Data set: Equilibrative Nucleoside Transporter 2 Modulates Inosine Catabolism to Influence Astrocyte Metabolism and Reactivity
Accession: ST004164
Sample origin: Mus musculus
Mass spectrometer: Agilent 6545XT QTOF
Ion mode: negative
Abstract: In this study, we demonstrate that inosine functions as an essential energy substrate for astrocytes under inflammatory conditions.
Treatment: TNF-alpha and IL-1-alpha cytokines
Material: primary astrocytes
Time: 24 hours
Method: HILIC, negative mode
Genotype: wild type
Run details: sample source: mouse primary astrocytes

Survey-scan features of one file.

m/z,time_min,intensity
79.0,11.52,6.8e2
404.1,11.52,4.7e2
484.4,11.52,4.6e2
147.0,11.52,1.0e3
282.7,11.52,3.9e2
251.0,11.53,5.6e2
307.6,11.53,3.6e2
303.5,11.54,7.9e2
463.0,11.54,6.9e2
120.0,11.54,6.9e2
471.4,11.54,4.2e2
329.1,11.54,3.8e2
259.6,11.55,1.6e3
434.1,11.55,4.0e2
347.1,11.55,3.6e2
234.0,11.56,7.1e2
312.0,11.56,5.3e2
352.4,11.56,4.8e2
301.0,11.56,4.8e2
467.5,11.56,4.7e2
396.9,11.56,4.6e2
471.3,11.56,4.3e2
435.1,11.57,3.1e3
622.8,11.57,3.7e2
467.1,11.59,7.6e2
260.1,11.59,6.2e2
544.4,11.59,5.7e2
252.0,11.60,9.9e2
426.6,11.60,4.3e2
477.4,11.61,4.9e2
416.1,11.62,6.5e2
189.0,11.62,7.9e2
451.6,11.62,5.3e2
208.0,11.63,6.4e2
608.1,11.63,5.3e2
234.0,11.64,9.6e2
467.3,11.64,5.6e2
436.1,11.65,8.4e2
417.1,11.65,6.4e2
544.1,11.65,4.2e2
